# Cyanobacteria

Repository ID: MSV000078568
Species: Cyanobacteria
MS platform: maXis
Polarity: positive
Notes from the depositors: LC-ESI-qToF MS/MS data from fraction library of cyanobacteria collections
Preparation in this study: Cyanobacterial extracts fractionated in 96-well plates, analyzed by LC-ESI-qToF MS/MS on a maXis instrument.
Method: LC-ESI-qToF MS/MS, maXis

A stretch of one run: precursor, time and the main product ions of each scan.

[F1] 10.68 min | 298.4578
109.0986|0.52 / 127.1177|0.85 / 128.1090|0.54 / 184.8913|1.00 / 185.8938|0.46 / 252.8712|0.57 / 254.2838|0.55 / 255.9554|0.56 / 258.2781|0.67 / 281.8984|0.48 / 283.1727|0.56 / 285.1550|0.52

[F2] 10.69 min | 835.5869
226.9495|1.00 / 362.9208|0.28 / 430.9099|0.22 / 448.1196|0.16 / 566.8904|0.27 / 571.1292|0.30 / 576.1548|0.17 / 605.0762|0.18 / 607.1167|0.27 / 609.1183|0.24 / 613.1430|0.19 / 702.8592|0.16 / 833.1705|0.48 / 835.5744|0.21

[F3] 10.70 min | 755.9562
191.0455|0.04 / 202.0294|0.03 / 484.1398|0.04 / 512.1056|0.04 / 531.1551|0.04 / 695.3463|0.09 / 696.3529|0.10 / 710.3871|0.07 / 711.3791|1.00 / 712.3831|0.62 / 713.3848|0.18 / 714.3804|0.06 / 752.4055|0.04 / 754.2126|0.05

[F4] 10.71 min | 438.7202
121.8764|0.91 / 135.8435|0.66 / 155.0569|0.65 / 155.0940|1.00 / 182.8948|0.63 / 191.8991|0.62 / 196.1228|0.82 / 233.0442|0.62 / 234.0142|0.79 / 238.9158|0.74 / 317.1422|0.69 / 371.1763|1.00 / 400.1234|0.77 / 437.0970|0.63

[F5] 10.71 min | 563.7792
192.0949|0.19 / 226.9487|1.00 / 262.0750|0.23 / 294.9361|0.37 / 362.9235|0.74 / 430.9134|0.67 / 434.2451|0.25 / 435.2527|0.45 / 447.2169|0.23 / 524.3267|0.28 / 535.2626|0.36 / 535.3073|0.22 / 536.3180|0.23 / 561.4486|0.54

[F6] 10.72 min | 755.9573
208.0668|0.04 / 214.9041|0.05 / 388.1544|0.05 / 464.1631|0.06 / 655.3198|0.05 / 695.3497|0.06 / 697.3668|0.05 / 710.3774|0.07 / 711.3798|1.00 / 712.3853|0.76 / 713.3812|0.17 / 753.2001|0.05 / 753.4097|0.07 / 753.6351|0.04

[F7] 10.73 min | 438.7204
116.0326|0.74 / 124.1095|0.70 / 132.9807|0.74 / 188.8818|0.84 / 210.0605|0.75 / 242.2837|0.84 / 256.0573|0.67 / 279.7744|0.84 / 371.1543|0.69 / 372.1599|1.00 / 373.1893|0.90 / 404.0972|0.69 / 436.1247|0.77 / 436.1848|0.72

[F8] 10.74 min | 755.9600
167.0876|0.04 / 178.1071|0.04 / 201.1339|0.04 / 226.9480|0.06 / 258.1566|0.04 / 579.1749|0.04 / 695.3468|0.10 / 710.3829|0.06 / 711.3803|1.00 / 712.3798|0.56 / 713.3870|0.24 / 749.0426|0.04 / 752.4094|0.04 / 754.3045|0.04

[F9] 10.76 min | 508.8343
112.1077|0.44 / 147.1187|0.45 / 206.8831|0.45 / 226.9548|0.70 / 242.0972|0.47 / 256.2981|0.64 / 257.3039|0.46 / 282.3108|0.48 / 362.9187|0.44 / 464.5135|0.62 / 475.4421|0.59 / 492.5447|1.00 / 506.5656|0.72 / 507.3142|0.75

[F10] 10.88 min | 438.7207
139.0934|0.39 / 158.9564|0.56 / 170.9812|0.34 / 210.1128|0.40 / 243.9432|0.42 / 306.8907|0.35 / 323.0450|0.34 / 371.1591|1.00 / 372.1700|0.53 / 376.2135|0.35 / 436.1814|0.38 / 436.2256|0.36 / 437.1378|0.46 / 438.7264|0.40

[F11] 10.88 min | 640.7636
178.1127|0.32 / 226.9572|0.51 / 226.9882|0.40 / 232.9444|0.37 / 272.0675|0.32 / 324.2137|0.44 / 504.7039|0.38 / 565.1690|0.35 / 618.2218|0.32 / 621.6252|0.34 / 635.2625|0.36 / 637.6998|0.37 / 638.4978|1.00 / 639.2164|0.39

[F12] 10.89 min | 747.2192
426.1870|0.02 / 653.3284|0.02 / 654.3283|0.02 / 693.3536|0.04 / 708.3723|0.02 / 709.3810|1.00 / 709.5027|0.02 / 710.3835|0.30 / 710.5403|0.02 / 711.3808|0.18 / 712.3827|0.02 / 712.4538|0.02 / 744.8318|0.02 / 745.4241|0.02

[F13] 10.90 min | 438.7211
124.0763|0.60 / 207.9550|0.62 / 214.2484|1.00 / 285.6864|0.70 / 291.1471|0.80 / 315.1458|0.64 / 335.8943|0.60 / 350.2619|0.92 / 367.0763|0.71 / 371.1663|0.72 / 372.1572|0.68 / 403.3340|0.64 / 433.1734|0.74 / 436.1040|0.91

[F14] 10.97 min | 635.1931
90.9775|0.11 / 158.9614|0.32 / 165.1288|0.10 / 226.9505|1.00 / 294.9392|0.15 / 362.9256|0.91 / 430.9138|0.68 / 498.9066|0.12 / 499.3320|0.16 / 615.5286|0.10 / 632.1472|0.10 / 632.4626|0.13 / 633.4277|0.20 / 633.5099|0.13

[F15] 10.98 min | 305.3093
213.2364|0.94 / 260.8690|0.96 / 260.9172|0.78 / 262.8363|1.00 / 303.1480|0.94

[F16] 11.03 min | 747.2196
98.0699|0.02 / 200.9466|0.03 / 226.9472|0.02 / 320.8647|0.02 / 409.1450|0.03 / 653.3220|0.03 / 693.3477|0.07 / 694.3527|0.03 / 695.3658|0.02 / 709.3813|1.00 / 710.3863|0.28 / 711.3810|0.21 / 744.6008|0.02 / 744.8345|0.02

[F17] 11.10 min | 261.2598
59.0066|1.00 / 188.9763|0.93 / 219.0892|0.65 / 259.1116|0.93 / 259.1610|0.64 / 259.2791|0.76

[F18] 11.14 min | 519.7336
140.0683|0.43 / 149.0286|0.42 / 158.0589|0.46 / 169.0994|0.43 / 270.3130|1.00 / 271.3210|0.58 / 330.8506|0.67 / 358.1484|0.60 / 364.1873|0.51 / 429.3580|0.44 / 517.1643|0.45 / 517.3677|0.48 / 517.4120|0.43 / 517.4545|0.99

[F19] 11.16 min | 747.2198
141.0709|0.04 / 158.1064|0.04 / 159.1188|0.04 / 226.9479|0.07 / 245.1868|0.04 / 508.5797|0.05 / 693.3402|0.06 / 694.3480|0.04 / 709.3783|1.00 / 710.3809|0.24 / 711.3783|0.23 / 735.6341|0.04 / 744.4238|0.04 / 744.8303|0.06

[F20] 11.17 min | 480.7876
95.0703|0.44 / 106.0483|0.38 / 116.1074|0.46 / 183.0208|0.34 / 184.8802|0.35 / 227.9265|0.37 / 228.2240|0.45 / 229.2707|0.35 / 245.1277|0.34 / 256.2637|0.78 / 277.2899|0.33 / 300.1714|0.35 / 413.2648|0.41 / 441.2975|1.00

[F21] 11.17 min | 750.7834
158.9683|0.03 / 226.9485|0.07 / 354.9100|0.03 / 397.3530|0.03 / 494.5680|0.04 / 693.3419|0.03 / 709.3784|1.00 / 710.3836|0.38 / 711.3798|0.73 / 712.3815|0.21 / 713.3814|0.05 / 746.8417|0.05 / 747.8589|0.05 / 748.8479|0.04

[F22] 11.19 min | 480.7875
125.0880|0.35 / 142.1627|0.33 / 143.0799|0.35 / 228.2323|0.83 / 247.1476|0.35 / 256.2622|0.89 / 266.2820|0.36 / 270.3183|0.54 / 293.2450|0.39 / 293.3506|0.39 / 317.1133|0.38 / 326.2921|0.35 / 333.8327|0.39 / 441.2942|1.00

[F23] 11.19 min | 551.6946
129.0723|0.66 / 178.9869|0.91 / 191.0040|0.63 / 202.9181|0.63 / 205.0552|0.67 / 230.1792|0.61 / 232.9770|0.61 / 271.2009|0.68 / 346.1819|0.61 / 412.0955|0.68 / 445.1099|0.61 / 541.6428|0.82 / 549.2313|0.72 / 549.4621|1.00

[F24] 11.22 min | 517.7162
171.0556|0.48 / 226.9500|0.66 / 244.9247|0.47 / 249.1026|0.45 / 270.3214|0.44 / 271.2034|0.44 / 274.0847|0.48 / 393.1945|0.51 / 448.3974|0.46 / 469.6643|0.45 / 486.2898|0.47 / 515.3478|1.00 / 515.4413|0.71 / 515.7888|0.46

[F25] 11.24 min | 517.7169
189.0918|0.65 / 199.0251|0.54 / 226.9475|1.00 / 243.9419|0.55 / 289.1732|0.52 / 329.7799|0.52 / 347.1259|0.54 / 381.1172|0.55 / 403.2923|0.51 / 405.8318|0.55 / 410.1259|0.51 / 515.3148|0.62 / 515.3644|0.59 / 516.1372|0.82

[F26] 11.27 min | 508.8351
105.0732|0.60 / 205.2061|0.80 / 254.2865|0.60 / 257.8622|0.77 / 270.3090|1.00 / 312.1439|0.59 / 371.1584|0.75 / 423.2780|0.65 / 439.1517|0.72 / 441.2941|0.73 / 442.3076|0.66 / 464.5137|0.61 / 506.5565|0.99 / 507.2918|0.99

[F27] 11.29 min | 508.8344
90.9772|0.35 / 125.0530|0.32 / 184.8893|0.34 / 226.9494|1.00 / 254.2831|0.53 / 371.1626|0.66 / 416.1245|0.32 / 439.1453|0.37 / 441.2994|0.44 / 491.2314|0.34 / 492.5603|0.53 / 506.4723|0.34 / 506.5541|0.66 / 507.3223|0.85

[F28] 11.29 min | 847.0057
117.0722|0.12 / 169.0660|0.12 / 197.1717|0.11 / 226.9520|0.23 / 227.9508|0.10 / 373.8311|0.11 / 377.2115|0.12 / 427.1599|0.11 / 618.3719|1.00 / 619.3749|0.16 / 620.3745|0.13 / 843.1695|0.11 / 843.2708|0.12 / 845.0943|0.16

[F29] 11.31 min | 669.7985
226.9498|0.67 / 260.1686|0.34 / 362.9207|1.00 / 383.7260|0.29 / 401.2868|0.30 / 430.9148|0.74 / 498.9034|0.55 / 666.4218|0.31 / 666.6589|0.42 / 666.7217|0.32 / 667.2520|0.31 / 667.4067|0.46 / 667.4905|0.55 / 668.2384|0.50

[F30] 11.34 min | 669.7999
115.1129|0.30 / 158.9636|0.54 / 167.0363|0.29 / 223.0926|0.27 / 226.9494|1.00 / 362.9269|0.36 / 430.9130|0.45 / 460.3387|0.28 / 464.4591|0.32 / 528.1378|0.28 / 612.3871|0.27 / 666.7222|0.34 / 666.9932|0.40 / 667.4785|0.45
